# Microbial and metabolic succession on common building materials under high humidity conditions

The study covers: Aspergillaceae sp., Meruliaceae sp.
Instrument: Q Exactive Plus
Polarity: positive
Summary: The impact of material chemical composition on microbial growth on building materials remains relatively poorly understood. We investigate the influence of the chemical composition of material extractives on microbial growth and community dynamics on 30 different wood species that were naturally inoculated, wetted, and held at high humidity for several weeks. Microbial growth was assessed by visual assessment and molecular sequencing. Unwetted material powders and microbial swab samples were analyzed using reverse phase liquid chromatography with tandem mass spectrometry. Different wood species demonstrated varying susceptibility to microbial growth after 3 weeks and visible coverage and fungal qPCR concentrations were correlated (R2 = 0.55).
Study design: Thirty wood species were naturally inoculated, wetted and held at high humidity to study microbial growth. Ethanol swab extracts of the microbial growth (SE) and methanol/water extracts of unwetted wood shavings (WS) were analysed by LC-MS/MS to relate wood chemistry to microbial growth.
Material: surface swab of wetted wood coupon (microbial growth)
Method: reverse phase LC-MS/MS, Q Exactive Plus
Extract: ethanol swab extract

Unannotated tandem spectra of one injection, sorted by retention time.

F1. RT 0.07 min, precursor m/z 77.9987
56.9648; 14
61.0108; 29
63.9978; 100

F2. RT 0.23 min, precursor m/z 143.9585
55.0545; 3
62.9292; 5
70.0124; 3
84.9596; 100
85.9454; 3
97.1012; 4
103.9555; 39
104.0086; 13
108.9614; 3
113.9635; 4
121.9661; 13
122.0192; 13
126.9720; 5

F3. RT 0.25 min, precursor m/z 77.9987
51.3218; 3
52.1327; 3
53.1870; 3
56.9648; 4
61.0107; 34
62.0183; 5
62.9900; 4
63.9978; 100

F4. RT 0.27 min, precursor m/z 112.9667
71.9401; 4
72.9370; 100

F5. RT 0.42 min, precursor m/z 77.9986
56.9649; 11
61.0107; 35
63.9551; 5
63.9979; 100
67.5987; 5

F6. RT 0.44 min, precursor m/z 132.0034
72.9370; 100
78.9988; 6
79.9964; 3
88.0041; 8
89.0019; 4
90.9476; 8
113.9636; 69
115.9640; 15
117.9594; 7
127.9792; 4

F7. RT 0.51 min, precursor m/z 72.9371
55.0544; 100
55.7552; 57
55.8725; 53
64.7500; 58
72.9369; 98

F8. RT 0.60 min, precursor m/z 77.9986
56.9648; 11
61.0107; 32
63.9978; 100
75.2020; 6

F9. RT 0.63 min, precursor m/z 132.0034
72.9370; 100
78.9988; 6
79.9965; 3
88.0042; 8
89.0018; 4
90.9476; 8
113.9635; 70
115.9639; 17
117.9594; 7
127.9790; 3

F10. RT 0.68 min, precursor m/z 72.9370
55.0543; 100
62.1474; 19
68.4646; 18
72.9370; 45

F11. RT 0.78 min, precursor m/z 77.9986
53.4123; 5
55.4225; 6
56.9650; 51
60.2936; 5
61.0107; 40
61.8435; 7
63.9978; 100
74.2356; 5

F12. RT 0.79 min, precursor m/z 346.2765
75.0260; 100
93.0367; 7
117.0729; 13
242.2298; 6
286.2191; 57
287.2209; 8
304.2291; 30

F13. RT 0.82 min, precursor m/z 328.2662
75.0260; 54
98.9840; 65
117.0728; 4
172.8621; 6
190.8723; 30
208.8828; 29
217.8710; 4
218.8669; 53
236.8773; 36
246.8621; 100
264.8722; 43
286.2191; 5

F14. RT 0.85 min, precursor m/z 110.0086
56.9650; 81
61.0074; 85
68.9934; 18
70.0126; 100
70.9803; 4
72.9371; 70
77.0204; 6
77.9987; 73
78.9989; 23
79.0177; 32
82.9964; 13
83.9967; 4
85.0063; 5
86.0256; 6
87.0039; 54
88.0041; 30
89.0017; 4
90.9476; 14
94.0120; 6
97.9534; 4
97.9686; 8
98.9612; 7

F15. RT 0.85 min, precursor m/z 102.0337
56.9650; 100
60.9579; 4
61.0075; 35
70.0126; 45
70.9805; 6
74.0963; 5
79.0178; 15
84.9596; 27

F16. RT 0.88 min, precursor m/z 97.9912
56.9650; 100
61.0073; 3
68.9933; 5
70.0125; 6
70.9803; 4
71.9400; 4
72.9370; 46
77.9986; 18
81.0696; 4
82.9964; 3
87.0039; 15
90.9477; 15

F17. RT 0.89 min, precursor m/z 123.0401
56.9650; 44
61.0074; 91
68.9822; 7
70.0126; 100
70.9805; 3
77.0203; 8
79.0178; 32
82.0137; 14
86.0256; 5
86.9926; 7

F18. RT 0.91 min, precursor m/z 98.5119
56.9650; 100
61.0075; 34
70.0126; 38
70.9804; 4
72.9371; 6
79.0178; 16

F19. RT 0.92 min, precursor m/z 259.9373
84.9596; 32
84.9958; 6
129.0221; 18
147.0326; 16
172.9424; 4
173.0483; 100
190.9423; 7
191.0588; 59
194.9736; 4
198.9400; 7
199.9410; 29
200.9371; 46
217.9520; 23
218.9489; 31
219.0537; 85
219.8978; 7
236.9554; 5
237.9073; 4

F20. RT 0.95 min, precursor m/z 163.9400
56.9425; 7
56.9650; 8
72.9370; 9
74.9527; 11
82.0137; 80
84.9596; 100
85.9629; 19
86.9558; 16
86.9637; 10
90.9476; 10
99.9351; 8
100.0242; 18
100.9318; 5
100.9908; 11
101.9645; 8
105.0334; 8
118.9425; 17
119.9749; 5
121.0645; 5
145.0175; 6
145.0344; 9
146.9964; 18

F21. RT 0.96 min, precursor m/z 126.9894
56.9650; 8
68.9822; 32
82.0136; 44
84.9596; 100
86.9926; 9
96.0333; 4
100.0240; 6
110.0086; 36

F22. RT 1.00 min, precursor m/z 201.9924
56.9651; 12
60.9865; 6
78.9970; 26
84.9597; 96
97.9688; 10
99.9692; 6
101.9498; 21
102.0130; 13
113.9638; 21
115.0067; 25
125.9860; 6
130.0080; 99
133.0173; 14
137.9641; 9
141.9586; 15
149.9919; 7
159.9458; 7
161.0121; 100
162.9496; 17
175.0813; 21
179.0228; 7
180.9598; 5

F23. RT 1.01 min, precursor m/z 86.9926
56.9650; 100
61.0074; 13
70.0126; 14
70.9804; 6
79.0178; 4

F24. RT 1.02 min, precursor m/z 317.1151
84.9597; 52
107.9478; 6
158.9281; 9
162.9494; 9
178.8940; 9
185.8927; 9
186.9230; 35
196.8911; 7
198.9405; 21
202.8949; 26
206.8887; 11
214.9171; 100
215.9221; 8
216.9233; 10
229.1120; 7
230.8895; 96
230.9450; 8
232.9288; 7
234.8845; 22
248.9007; 15
250.8414; 7
252.8941; 7

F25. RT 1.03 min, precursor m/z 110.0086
56.9650; 88
61.0074; 77
70.0125; 100
70.9803; 4
72.9371; 5
77.0204; 5
79.0177; 39

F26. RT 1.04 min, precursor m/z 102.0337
56.9650; 100
60.9578; 6
61.0074; 33
70.0125; 40
70.9803; 5
79.0177; 15
84.9595; 75

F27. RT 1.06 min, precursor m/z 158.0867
55.9347; 15
55.9456; 26
56.9650; 95
60.9866; 16
78.9970; 100
90.9767; 12
95.9733; 20
96.9614; 21
96.9717; 75
97.0075; 10
97.9910; 17
98.9753; 17
99.9351; 36
106.9918; 99
111.9682; 52
112.9665; 47
117.9350; 14
117.9592; 12
125.0023; 9
128.9507; 21
140.9616; 28
158.0857; 34

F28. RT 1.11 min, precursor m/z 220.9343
60.9864; 3
78.9969; 16
84.9595; 6
90.9765; 25
97.0074; 3
102.0129; 6
121.9771; 4
130.0077; 100
131.0111; 5
139.9875; 5
148.0181; 5
150.9809; 7
162.9501; 4

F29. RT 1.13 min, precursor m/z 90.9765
56.9650; 100
61.0074; 10
62.0239; 10
70.0126; 11
70.9802; 4
71.0291; 8
72.0808; 5
72.9370; 6
79.0177; 5
82.0138; 14

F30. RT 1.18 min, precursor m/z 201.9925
60.9867; 6
78.9969; 28
84.9596; 9
97.0075; 7
102.0129; 11
113.9635; 7
130.0078; 100
137.9638; 5
141.9583; 4
148.0181; 5
161.0121; 7
162.9494; 3

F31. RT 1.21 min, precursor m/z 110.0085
56.9650; 80
61.0074; 76
67.0541; 4
69.0697; 3
70.0125; 100
70.9803; 7
72.9370; 26
77.0201; 5
77.9986; 25
78.9987; 10
79.0177; 41
86.0255; 6
87.0039; 20
88.0040; 19
90.9474; 7
98.9611; 3

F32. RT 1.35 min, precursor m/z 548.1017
82.9477; 5
86.9642; 5
109.9459; 6
199.9761; 6
203.0531; 7
206.0454; 100
266.0085; 42
365.1055; 36
366.1091; 7

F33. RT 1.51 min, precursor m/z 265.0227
51.9018; 5
56.9649; 9
63.0744; 5
66.9384; 6
118.9380; 7
122.0637; 6
131.0015; 100
172.9750; 11
177.0908; 59
206.9950; 10
229.0015; 9
247.0124; 8

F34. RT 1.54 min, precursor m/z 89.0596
56.9650; 64
61.0285; 100
70.0651; 61
72.0443; 91
72.0810; 26
89.0595; 20

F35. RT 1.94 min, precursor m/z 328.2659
66.0102; 3
66.0207; 3
75.0260; 64
85.0068; 3
98.9840; 100
105.0327; 3
113.9636; 8
117.0730; 5
132.9576; 7
174.9690; 5
181.9900; 16
187.2170; 4
202.9626; 4
286.2189; 5
321.2011; 5

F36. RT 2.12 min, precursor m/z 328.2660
68.0605; 3
75.0260; 100
93.0366; 6
98.9841; 87
117.0729; 6
117.1584; 3
233.1131; 3
286.2203; 15

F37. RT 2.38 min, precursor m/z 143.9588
55.0545; 6
81.0697; 4
83.0853; 4
84.9595; 100
85.0647; 3
85.9453; 3
97.1012; 5
103.9554; 15
104.0086; 9
121.9660; 4
122.0190; 9
126.9718; 3

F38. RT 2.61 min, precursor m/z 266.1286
59.0358; 3
98.9840; 13
108.1158; 3
177.0907; 24
266.1287; 100

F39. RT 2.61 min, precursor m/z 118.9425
56.9423; 4
70.0125; 3
72.9368; 4
75.0258; 9
76.0254; 4
78.9987; 3
88.0039; 9
91.0540; 100
92.0575; 3
102.0127; 8
115.9640; 15
118.9425; 4

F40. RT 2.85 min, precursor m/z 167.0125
59.0491; 4
73.0647; 11
84.9595; 100
103.9554; 4
105.9629; 10
108.9613; 4
111.0204; 6
124.9562; 4
125.9861; 4
126.9718; 5
142.9665; 4
149.0232; 7
149.0440; 4

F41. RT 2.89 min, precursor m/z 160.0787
55.9346; 3
56.9424; 10
72.9371; 14
75.0260; 12
92.0526; 9
97.9686; 29
113.9636; 100
118.0317; 17
127.9794; 6
133.0646; 11
141.9585; 11

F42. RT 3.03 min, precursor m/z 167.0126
59.0491; 4
73.0648; 11
84.9597; 100
103.9553; 3
105.9628; 12
107.0852; 4
111.0202; 7
125.9861; 4
142.9671; 6
149.0231; 7
149.0447; 6

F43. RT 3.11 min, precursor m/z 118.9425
56.9423; 4
56.9649; 4
58.0651; 3
72.9368; 7
75.0257; 8
77.0051; 3
77.0226; 4
88.0040; 4
91.0541; 100
102.0126; 8
115.9637; 14
118.9426; 4

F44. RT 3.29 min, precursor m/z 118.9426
56.9424; 3
56.9649; 5
70.0126; 3
72.9371; 4
75.0260; 12
78.9984; 5
88.0043; 10
91.0541; 100
100.9568; 3
102.0130; 9
115.9636; 16

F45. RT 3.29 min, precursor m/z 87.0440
56.9649; 100
61.0072; 6
69.0333; 3
70.0124; 6
70.0650; 44
70.9803; 3
87.0439; 75

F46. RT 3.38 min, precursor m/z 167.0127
59.0491; 4
73.0648; 13
84.9596; 100
103.9557; 4
105.0335; 3
105.9629; 13
107.0854; 4
111.0206; 7
124.9562; 4
125.9644; 3
125.9858; 5
126.9716; 5
142.9663; 5
149.0235; 7
149.0447; 4

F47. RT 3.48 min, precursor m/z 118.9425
56.9424; 4
58.0652; 3
72.9370; 5
75.0259; 11
77.0229; 4
88.0041; 5
91.0542; 100
100.9566; 4
102.0130; 8
115.9641; 11

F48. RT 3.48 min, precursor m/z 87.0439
56.9650; 100
61.0074; 15
70.0124; 14
70.0651; 31
70.9800; 8
79.0174; 4
87.0439; 70

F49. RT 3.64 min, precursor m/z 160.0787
55.9347; 5
56.9424; 8
72.9370; 15
75.0260; 12
92.0525; 10
96.9609; 4
97.9686; 23
113.9635; 100
118.0317; 17
127.9791; 7
128.9505; 4
133.0646; 11
136.0420; 3
141.9584; 10

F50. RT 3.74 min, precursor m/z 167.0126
59.0494; 5
73.0647; 12
84.9596; 100
105.9629; 12
108.9612; 4
111.0205; 8
124.9565; 5
125.9861; 6
126.9720; 6
142.9669; 4
149.0230; 7
149.0440; 4

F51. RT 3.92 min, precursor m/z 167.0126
59.0492; 4
73.0648; 12
84.9596; 100
85.9452; 3
103.9554; 3
105.9629; 12
107.0853; 4
108.9614; 4
111.0205; 8
121.1008; 3
124.9563; 4
125.9641; 3
125.9859; 5
126.9718; 5
142.9666; 6
149.0235; 7
149.0448; 5
149.9526; 3

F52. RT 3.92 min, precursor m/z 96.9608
55.0543; 4
56.0497; 5
56.9649; 100
61.0073; 8
69.0697; 4
70.0123; 21
71.0091; 4
78.9731; 4
78.9968; 6
79.0540; 18
80.0130; 5
93.0127; 5

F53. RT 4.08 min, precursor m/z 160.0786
55.9346; 4
56.9424; 6
72.9371; 14
74.0421; 4
75.0260; 12
92.0525; 10
96.9608; 4
97.9687; 23
113.9635; 100
118.0317; 18
127.9792; 5
128.9508; 4
133.0646; 11
141.9584; 10

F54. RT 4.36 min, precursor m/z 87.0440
56.9650; 100
61.0076; 15
70.0125; 17
70.0651; 32
79.0176; 4
87.0439; 63

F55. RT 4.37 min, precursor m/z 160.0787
55.9347; 4
56.9425; 10
72.9371; 14
74.0420; 3
75.0261; 14
92.0525; 12
96.9608; 4
97.9687; 23
113.9637; 100
118.0318; 23
127.9794; 5
128.9508; 5
133.0647; 12
136.0427; 5
141.9586; 12

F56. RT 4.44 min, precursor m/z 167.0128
59.0492; 4
73.0648; 11
84.9596; 100
85.9454; 4
103.9554; 4
105.9629; 14
107.0857; 3
108.9616; 5
111.0204; 8
121.1014; 3
124.9562; 5
125.9862; 4
126.9551; 3
126.9720; 6
142.9669; 5
149.0231; 5
149.0451; 4

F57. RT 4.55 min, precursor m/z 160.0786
55.9346; 4
56.9424; 9
72.9370; 18
75.0259; 16
90.9475; 3
92.0525; 12
96.9609; 4
97.9686; 25
113.9635; 100
117.0699; 3
118.0316; 24
127.9790; 6
128.9507; 3
133.0646; 13
136.0423; 3
141.9584; 11

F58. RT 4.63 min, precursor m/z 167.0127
59.0492; 3
73.0647; 10
84.9595; 100
85.9452; 4
105.9628; 14
107.0854; 4
108.9615; 5
111.0201; 6
121.1010; 3
124.9568; 5
125.9861; 4
126.9555; 3
126.9719; 6
142.9664; 5
149.0231; 7
149.0440; 5
149.9527; 3

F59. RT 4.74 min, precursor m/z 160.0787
55.9345; 3
56.9425; 9
72.9370; 15
74.0418; 3
75.0260; 17
92.0525; 12
96.9609; 4
97.9687; 25
113.9636; 100
118.0317; 27
127.9789; 5
128.9507; 5
133.0646; 14
136.0424; 5
141.9584; 11

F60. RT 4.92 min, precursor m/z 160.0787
55.9346; 4
56.9424; 8
72.9370; 16
74.0419; 3
75.0260; 16
92.0524; 11
96.9608; 5
97.9686; 23
113.9635; 100
117.0696; 3
118.0317; 23
127.9791; 6
128.9506; 4
133.0645; 13
136.0423; 4
141.9583; 10

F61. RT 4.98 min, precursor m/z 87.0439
56.9650; 100
61.0073; 10
70.0123; 11
70.0650; 39
79.0177; 3
87.0440; 69

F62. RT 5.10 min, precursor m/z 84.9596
56.9650; 89
57.0336; 20
66.9488; 14
67.0541; 26
84.9596; 100

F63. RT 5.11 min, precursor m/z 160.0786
55.9347; 6
56.9424; 9
72.9371; 16
74.0419; 3
75.0260; 18
92.0526; 14
96.9610; 5
97.9687; 22
113.9636; 100
117.0703; 3
117.9346; 3
118.0318; 28
127.9792; 6
128.9505; 5
133.0647; 12
136.0424; 7
141.9585; 11
